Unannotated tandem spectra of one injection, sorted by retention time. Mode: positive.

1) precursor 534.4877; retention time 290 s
{"mz_values": [88.114, 447.384, 256.264, 439.124, 219.172, 397.052],
 "intensity_values": [999, 377, 245, 93, 85, 64]}

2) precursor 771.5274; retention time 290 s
{"mz_values": [771.532, 337.273, 762.412, 184.072, 264.267, 339.285, 753.514, 712.220, 311.258, 599.501, 363.286, 335.257, 762.916, 713.220, 185.073, 754.492, 521.513, 753.932, 314.087],
 "intensity_values": [999, 394, 242, 82, 45, 42, 35, 34, 32, 28, 27, 21, 20, 19, 19, 17, 17, 16, 16]}

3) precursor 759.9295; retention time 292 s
{"mz_values": [759.925, 274.094, 292.102, 366.137, 520.513, 657.235, 264.263, 614.377, 520.488, 204.088, 605.379, 184.071, 502.503, 167.033, 682.540, 505.096, 454.153, 750.915, 600.504, 168.065, 730.021, 256.080, 138.054, 538.507, 533.345, 454.167, 391.285, 126.052],
 "intensity_values": [999, 803, 706, 706, 509, 492, 320, 293, 236, 227, 170, 169, 154, 131, 120, 111, 108, 108, 96, 94, 80, 79, 77, 68, 68, 63, 58, 55]}

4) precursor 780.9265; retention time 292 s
{"mz_values": [184.073, 699.240, 334.116, 316.106, 639.514, 366.131, 722.524, 222.085, 341.127, 650.442, 520.514, 721.296, 666.425, 722.501, 179.034, 496.168, 59.065, 204.081, 638.396, 550.345, 520.498],
 "intensity_values": [999, 678, 396, 314, 268, 254, 238, 237, 212, 203, 172, 143, 114, 107, 89, 89, 88, 76, 67, 62, 61]}

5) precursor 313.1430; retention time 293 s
{"mz_values": [149.022, 91.056, 313.143, 205.086, 296.222, 296.185, 239.063, 271.929, 59.062, 253.146, 83.088, 295.224],
 "intensity_values": [999, 769, 751, 530, 133, 80, 76, 71, 67, 49, 45, 42]}

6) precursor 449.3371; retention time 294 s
{"mz_values": [449.338, 59.064],
 "intensity_values": [999, 480]}

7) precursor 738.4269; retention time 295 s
{"mz_values": [738.428, 721.501, 313.273, 311.257, 339.290, 285.243, 118.123, 522.460, 703.495, 549.478, 680.517, 720.473, 521.457, 184.073],
 "intensity_values": [999, 560, 552, 489, 439, 372, 270, 246, 85, 50, 44, 40, 26, 23]}

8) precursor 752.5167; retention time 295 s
{"mz_values": [752.520, 184.074, 132.138],
 "intensity_values": [999, 173, 145]}

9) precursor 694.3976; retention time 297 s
{"mz_values": [694.394, 579.532, 74.099, 184.072, 636.502, 635.337, 621.311],
 "intensity_values": [999, 315, 62, 53, 30, 16, 14]}

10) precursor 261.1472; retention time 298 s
{"mz_values": [98.977, 159.030, 160.000, 158.993, 201.062, 99.978, 160.033, 226.187, 244.159, 140.004, 244.208, 243.135, 142.095, 226.108, 201.075, 200.056, 208.170, 200.025, 88.106, 88.117, 159.007, 123.119, 201.023],
 "intensity_values": [999, 357, 336, 309, 276, 267, 212, 201, 179, 158, 119, 119, 91, 86, 81, 81, 55, 54, 54, 54, 48, 42, 40]}

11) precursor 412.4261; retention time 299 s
{"mz_values": [412.425, 59.065, 395.392, 325.279, 88.114, 100.111, 354.378, 324.329, 283.259, 83.089, 102.089, 325.222, 69.073, 202.108],
 "intensity_values": [999, 451, 297, 158, 128, 97, 66, 57, 47, 29, 28, 25, 23, 20]}

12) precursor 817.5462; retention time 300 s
{"mz_values": [817.547, 688.395, 744.455, 219.174, 632.331, 800.522, 526.288, 470.229, 576.271, 163.110, 364.186, 179.105, 582.351],
 "intensity_values": [999, 493, 236, 188, 174, 155, 109, 90, 61, 50, 43, 40, 23]}

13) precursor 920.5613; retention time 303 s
{"mz_values": [577.516, 903.531, 920.567, 625.519, 860.468],
 "intensity_values": [999, 683, 140, 44, 40]}

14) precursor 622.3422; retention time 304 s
{"mz_values": [605.310, 493.185, 549.254, 437.125, 510.178, 605.416, 566.257],
 "intensity_values": [999, 258, 185, 86, 71, 59, 59]}

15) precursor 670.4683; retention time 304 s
{"mz_values": [653.454, 670.471, 519.367, 385.292, 501.352, 119.086, 239.234],
 "intensity_values": [999, 774, 586, 299, 182, 176, 110]}

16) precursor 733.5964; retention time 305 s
{"mz_values": [675.540, 184.073, 698.560],
 "intensity_values": [999, 284, 42]}

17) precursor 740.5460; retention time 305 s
{"mz_values": [681.385, 184.073, 722.506, 88.113, 682.520, 409.173, 490.281, 681.461, 557.472, 557.393, 162.953, 431.228, 312.274, 700.501, 490.299, 682.539, 682.486, 519.377, 146.981, 186.080, 718.461, 723.502, 687.472, 681.427, 599.527, 584.271],
 "intensity_values": [999, 956, 411, 184, 159, 138, 135, 129, 125, 111, 101, 85, 83, 78, 59, 54, 54, 54, 50, 48, 47, 46, 46, 46, 43, 43]}

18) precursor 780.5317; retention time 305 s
{"mz_values": [780.535, 682.556, 184.072, 700.571, 679.502, 520.503, 264.268, 502.497, 678.504, 550.346, 722.523, 622.405, 722.552, 538.523, 639.461, 593.409],
 "intensity_values": [999, 346, 112, 100, 95, 86, 68, 35, 26, 25, 25, 22, 20, 18, 17, 16]}

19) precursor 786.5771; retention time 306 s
{"mz_values": [728.517, 786.570, 701.483, 184.073, 597.489, 645.545, 701.511],
 "intensity_values": [999, 494, 164, 146, 67, 65, 42]}

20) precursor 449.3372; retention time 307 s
{"mz_values": [449.337, 59.064, 431.393, 405.376],
 "intensity_values": [999, 518, 76, 47]}

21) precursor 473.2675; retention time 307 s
{"mz_values": [473.266, 59.063, 417.150, 413.264, 417.171, 88.114, 441.331],
 "intensity_values": [999, 240, 199, 195, 45, 45, 15]}

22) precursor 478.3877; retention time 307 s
{"mz_values": [478.388, 88.114, 420.353],
 "intensity_values": [999, 943, 206]}

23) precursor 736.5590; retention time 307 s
{"mz_values": [678.506, 736.557, 184.073],
 "intensity_values": [999, 203, 174]}

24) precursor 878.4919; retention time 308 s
{"mz_values": [601.509, 599.497, 600.510, 861.535, 700.484, 860.611, 862.615, 366.140, 678.509, 860.578, 512.195, 627.539, 878.490, 869.973, 600.478, 820.564, 869.988, 844.603, 679.496, 834.476, 678.484],
 "intensity_values": [999, 455, 289, 240, 206, 129, 127, 106, 105, 95, 84, 77, 73, 73, 71, 66, 55, 54, 48, 45, 40]}

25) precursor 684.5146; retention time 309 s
{"mz_values": [684.513, 495.441, 643.292, 625.442, 501.449, 543.435, 397.235, 456.312, 496.432, 450.291, 682.305, 429.084, 543.469],
 "intensity_values": [999, 115, 107, 84, 31, 26, 16, 15, 10, 10, 10, 8, 6]}

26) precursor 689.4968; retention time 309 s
{"mz_values": [678.507, 184.072, 641.414, 517.423, 671.521, 450.296],
 "intensity_values": [999, 242, 122, 69, 48, 46]}

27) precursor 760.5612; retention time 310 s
{"mz_values": [702.507, 760.569, 700.487, 184.073, 619.473, 641.415],
 "intensity_values": [999, 964, 542, 224, 77, 60]}

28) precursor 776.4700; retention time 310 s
{"mz_values": [184.072, 717.441, 593.452, 716.439, 522.353, 504.343, 495.447, 716.469, 548.262, 489.192, 450.292, 657.375, 678.490, 450.308, 571.498, 718.522, 678.518, 571.469, 146.981],
 "intensity_values": [999, 577, 505, 259, 227, 179, 157, 123, 121, 105, 92, 81, 76, 76, 62, 61, 52, 48, 47]}

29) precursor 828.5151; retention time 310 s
{"mz_values": [577.518, 551.492, 811.502, 550.490, 549.489, 184.073],
 "intensity_values": [999, 272, 247, 104, 92, 80]}

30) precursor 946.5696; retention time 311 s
{"mz_values": [603.534, 929.549],
 "intensity_values": [999, 573]}

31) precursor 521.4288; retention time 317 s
{"mz_values": [521.431, 59.065, 59.060, 486.399, 476.424, 240.228],
 "intensity_values": [999, 290, 137, 95, 35, 33]}

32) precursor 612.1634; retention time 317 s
{"mz_values": [612.165, 595.353, 355.068, 281.051, 297.081, 539.291, 363.171, 223.066, 595.124, 371.099, 419.246, 487.059, 207.032, 307.113, 487.032, 357.064],
 "intensity_values": [999, 700, 650, 591, 432, 193, 143, 124, 111, 80, 69, 52, 48, 41, 35, 30]}

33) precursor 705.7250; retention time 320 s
{"mz_values": [184.072, 366.372, 340.356, 185.075, 703.258, 349.344],
 "intensity_values": [999, 434, 369, 303, 48, 45]}

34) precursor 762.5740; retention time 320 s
{"mz_values": [704.519, 762.569, 184.072],
 "intensity_values": [999, 288, 128]}

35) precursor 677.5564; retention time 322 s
{"mz_values": [677.553, 184.073],
 "intensity_values": [999, 301]}

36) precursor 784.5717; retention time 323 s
{"mz_values": [599.501, 784.574, 429.370, 726.500, 132.137, 184.071, 313.272],
 "intensity_values": [999, 633, 86, 72, 71, 70, 58]}

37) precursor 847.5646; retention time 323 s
{"mz_values": [847.554, 830.524, 770.510, 552.347, 787.520, 774.473, 631.507, 219.171, 574.251, 704.528, 718.409, 803.522, 705.523, 787.466, 730.546, 630.309, 394.192, 540.258, 450.191, 812.557, 829.550, 334.178, 184.072, 587.509, 612.366, 640.370, 480.220, 705.547],
 "intensity_values": [999, 195, 191, 112, 77, 56, 55, 49, 47, 42, 35, 31, 30, 29, 28, 27, 23, 22, 21, 20, 18, 18, 16, 16, 16, 16, 16, 16]}

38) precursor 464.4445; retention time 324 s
{"mz_values": [429.372, 447.384, 165.090, 464.447],
 "intensity_values": [999, 162, 154, 41]}

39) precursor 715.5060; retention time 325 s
{"mz_values": [704.521, 184.073, 656.432, 532.439, 543.434, 667.434, 510.457, 185.074, 146.982, 697.533, 705.524, 697.563, 521.460, 517.484, 531.447],
 "intensity_values": [999, 578, 278, 211, 141, 116, 109, 91, 72, 71, 63, 60, 47, 44, 40]}

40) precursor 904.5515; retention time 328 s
{"mz_values": [627.524, 626.522, 887.558, 625.517],
 "intensity_values": [999, 311, 293, 196]}

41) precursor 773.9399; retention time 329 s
{"mz_values": [773.945, 548.542, 274.090, 292.101, 366.137, 628.398, 184.073, 657.236, 204.086, 764.949, 264.266, 715.549, 619.392, 391.279, 530.518, 454.156, 186.074, 657.260, 710.589, 138.055, 756.515, 168.066, 530.537, 538.351, 752.521, 566.538, 716.519, 197.040],
 "intensity_values": [999, 861, 687, 644, 589, 338, 287, 267, 244, 235, 195, 188, 169, 166, 159, 152, 136, 136, 136, 126, 117, 110, 105, 89, 84, 83, 80, 76]}

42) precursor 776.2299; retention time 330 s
{"mz_values": [776.232, 371.101, 355.070, 717.446, 593.454, 445.121, 429.089, 741.194, 503.107, 281.051, 341.018, 718.534, 297.084, 730.536, 223.063, 519.137, 266.998, 184.073, 389.113, 415.034, 571.475],
 "intensity_values": [999, 307, 273, 220, 197, 169, 161, 135, 123, 118, 105, 66, 49, 45, 44, 40, 32, 29, 25, 24, 19]}

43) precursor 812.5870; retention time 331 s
{"mz_values": [754.536, 812.585, 184.073, 627.524],
 "intensity_values": [999, 391, 119, 42]}

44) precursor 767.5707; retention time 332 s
{"mz_values": [750.534, 313.273, 340.291, 339.290, 551.493, 314.276, 550.489, 732.523, 578.520, 709.566, 184.073, 549.491, 753.528, 577.523, 714.523, 626.523, 732.561],
 "intensity_values": [999, 937, 841, 825, 820, 720, 293, 246, 167, 102, 87, 82, 73, 47, 47, 45, 42]}

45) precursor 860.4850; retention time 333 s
{"mz_values": [675.535, 843.473, 361.275, 802.529, 630.548, 787.402],
 "intensity_values": [999, 511, 94, 65, 56, 46]}

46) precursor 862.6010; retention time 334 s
{"mz_values": [804.550, 602.521, 731.539, 184.072, 585.521, 845.541, 601.518, 730.530, 677.545],
 "intensity_values": [999, 442, 302, 128, 104, 79, 79, 59, 57]}

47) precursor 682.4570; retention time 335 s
{"mz_values": [682.457, 132.138, 665.427, 647.415, 591.361, 647.444, 647.592, 665.479, 609.376],
 "intensity_values": [999, 646, 278, 135, 75, 52, 52, 47, 39]}

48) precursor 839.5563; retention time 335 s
{"mz_values": [781.556, 623.501, 184.073, 822.529, 780.541],
 "intensity_values": [999, 507, 102, 77, 42]}

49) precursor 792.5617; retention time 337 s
{"mz_values": [576.506, 792.558, 339.289, 775.534, 603.523, 575.504, 184.073],
 "intensity_values": [999, 554, 373, 328, 186, 154, 42]}

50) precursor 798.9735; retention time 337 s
{"mz_values": [599.504, 184.071, 600.511, 496.335, 781.539, 313.277, 782.518, 599.541, 576.514],
 "intensity_values": [999, 389, 258, 149, 134, 119, 54, 47, 46]}

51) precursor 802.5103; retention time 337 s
{"mz_values": [219.174, 220.177, 785.527, 729.468, 203.143],
 "intensity_values": [999, 693, 480, 107, 55]}

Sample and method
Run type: pooled QC
Title: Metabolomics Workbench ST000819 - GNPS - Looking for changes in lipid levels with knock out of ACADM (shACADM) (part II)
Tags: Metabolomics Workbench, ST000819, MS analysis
